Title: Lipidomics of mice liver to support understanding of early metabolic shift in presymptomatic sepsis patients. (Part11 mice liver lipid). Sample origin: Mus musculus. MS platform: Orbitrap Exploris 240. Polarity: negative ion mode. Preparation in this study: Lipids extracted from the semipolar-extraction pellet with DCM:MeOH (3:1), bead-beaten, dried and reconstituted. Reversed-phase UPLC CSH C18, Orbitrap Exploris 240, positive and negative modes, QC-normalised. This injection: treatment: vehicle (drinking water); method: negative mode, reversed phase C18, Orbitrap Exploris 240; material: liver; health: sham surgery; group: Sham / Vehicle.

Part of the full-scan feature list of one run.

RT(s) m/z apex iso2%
409 908.518 4.3e5 -
409 1110.475 2.5e5 -
409 978.130 2.3e5 -
409 985.543 1.7e5 -
410 1048.505 8.4e5 25
410 986.534 7.7e5 19
410 1038.079 2.8e5 88
410 1109.475 1.4e5 -
411 1038.482 1.8e5 48
411 965.158 1.7e5 -
411 1003.516 1.5e5 -
411 1179.465 1.5e5 -
411 750.529 3.8e5 -
411 933.128 3.8e5 -
411 867.187 1.5e5 -
412 947.178 7.7e5 70
412 1028.052 2.1e5 89
412 800.139 2.0e5 -
412 909.249 1.5e5 65
413 929.131 6.7e5 106
413 956.151 3.8e5 84
413 299.002 7.0e5 -
413 1055.046 2.1e5 79
414 346.018 4.7e5 -
414 341.049 4.3e5 -
414 799.137 2.3e5 -
414 1145.094 2.0e5 -
414 271.007 1.7e5 -
415 204.974 2.2e5 -
416 1081.166 2.7e5 -
417 252.997 2.6e5 -
417 782.637 5.6e5 14
418 990.556 1.5e5 33
418 960.536 1.5e5 -
419 877.124 1.1e6 71
419 967.173 7.8e5 85
419 866.547 5.0e5 -
419 1074.521 4.5e5 23
419 928.538 3.0e5 18
419 1083.158 2.9e5 63
419 893.565 1.9e5 -
419 1006.533 8.3e5 23
419 1012.550 4.2e5 -
419 918.481 2.4e5 -
419 923.129 1.9e5 74
419 788.521 1.8e5 -
419 961.544 1.6e5 -
420 856.511 3.2e5 -
420 1142.509 1.8e5 28
420 1136.491 1.7e5 -
420 996.506 1.5e5 -
421 221.843 2.4e5 -
421 215.868 2.0e5 -
421 966.102 1.9e5 -
421 239.949 1.7e5 -
421 205.840 1.5e5 -
421 207.837 1.5e5 -
422 750.506 3.6e5 15
422 219.845 3.4e5 -
422 228.960 2.5e5 -
422 254.957 1.5e5 -
422 871.183 1.9e5 -
423 874.160 1.8e5 -
423 712.492 1.6e5 -
425 873.159 2.4e5 -
426 242.943 3.5e5 -
426 372.901 1.8e5 -
427 304.914 7.1e5 -
427 974.489 2.8e5 25
427 828.507 2.1e5 -
428 844.532 8.9e5 11
428 888.062 3.6e5 62
428 440.889 2.1e5 -
428 790.539 1.9e5 -
428 310.931 1.9e5 -
428 957.102 1.7e5 -
428 898.087 1.3e6 45
428 906.118 1.3e6 83
428 896.089 1.2e6 -
428 859.198 1.1e6 69
428 937.176 6.6e5 59
428 906.502 4.4e5 -
428 901.246 4.0e5 48
428 766.516 3.2e5 36
428 886.060 3.0e5 -
428 931.202 1.9e5 50
428 922.170 1.5e5 -
429 933.130 4.2e5 60
429 912.518 2.6e5 20
429 288.936 2.2e5 -
429 855.134 2.2e5 50
429 1042.478 1.6e5 -
430 815.232 3.6e5 49
430 931.148 3.2e5 -
430 853.134 2.3e5 -
430 871.108 1.9e5 64
430 958.101 1.7e5 41
430 916.147 8.2e5 53
430 956.103 2.5e5 -
430 854.139 2.5e5 -
432 953.536 1.1e6 21
432 863.161 9.3e5 61
432 1015.507 6.2e5 21
432 1021.523 3.1e5 -
432 1083.494 2.7e5 28
432 983.518 2.0e5 -
432 1001.519 1.9e5 -
432 1092.494 1.6e5 -
432 727.108 9.9e5 54
432 1024.504 3.8e5 20
432 879.526 2.0e5 -
433 893.155 8.1e5 -
433 895.154 6.0e5 -
433 801.126 4.9e5 55
433 962.535 3.6e5 -
433 911.525 1.6e5 -
433 816.530 7.3e5 -
433 805.105 1.7e5 -
433 314.079 1.6e5 -
433 225.025 1.5e5 -
434 877.214 7.3e5 76
434 896.554 3.3e5 -
434 445.084 2.4e5 -
434 958.523 2.1e5 -
434 819.533 1.5e5 -
435 371.066 6.7e5 23
435 373.045 2.0e5 -
435 387.097 1.8e5 -
435 421.226 1.8e5 -
435 492.362 1.5e5 -
435 297.047 9.7e5 -
435 299.044 1.6e5 -
436 895.550 1.1e6 -
436 940.539 2.5e5 30
436 224.028 2.1e5 -
436 299.026 1.9e5 -
436 240.059 1.8e5 -
437 239.060 1.2e6 -
437 1027.231 5.1e5 103
437 902.591 1.6e5 -
437 952.144 1.5e5 -
437 241.057 1.5e5 -
437 685.481 4.5e5 -
437 818.530 3.3e5 -
437 298.047 2.1e5 -
437 767.539 1.5e5 -
437 951.144 1.5e5 -
438 889.251 5.1e5 72
438 924.487 3.9e5 -
438 876.490 2.2e5 -
438 897.152 1.8e5 -
439 956.517 1.2e6 -
439 860.474 3.1e5 -
439 881.213 2.0e5 -
439 846.470 2.0e5 -
440 892.465 1.2e6 15
440 878.523 4.0e5 -
440 491.359 3.7e5 -
440 817.534 3.5e5 -
440 686.484 2.1e5 -
441 960.452 3.7e5 -
441 898.482 3.6e5 -
441 896.488 2.3e5 -
441 820.466 2.1e5 47
441 911.568 2.0e5 -
441 1022.424 1.9e5 -
441 884.518 1.9e5 -
441 877.125 6.0e5 -
441 880.123 2.5e5 29
441 963.538 1.9e5 -
441 726.507 1.8e5 -
442 967.174 3.8e5 88
442 249.978 2.2e5 -
443 207.976 2.7e5 -
443 910.524 2.2e5 -
444 256.955 1.1e6 -
444 493.242 9.1e5 -
444 299.002 4.2e5 -
444 746.512 1.7e5 -
444 607.328 1.5e5 -
445 210.950 1.3e6 -
445 252.996 1.7e5 -
445 228.960 1.7e5 -
445 842.547 4.9e5 55
445 1050.519 3.6e5 -
445 1045.173 2.3e5 -
445 341.049 2.2e5 -
445 1043.174 2.1e5 -
446 983.537 3.9e5 -
446 304.914 3.8e5 -
446 988.550 3.7e5 -
446 904.538 3.0e5 -
447 920.562 1.3e6 24
447 749.580 2.5e5 -
447 986.468 2.4e5 -
447 922.073 8.4e5 91
447 962.081 4.6e5 -
447 876.156 2.7e5 -
447 950.499 1.7e5 -
448 747.516 1.3e6 -
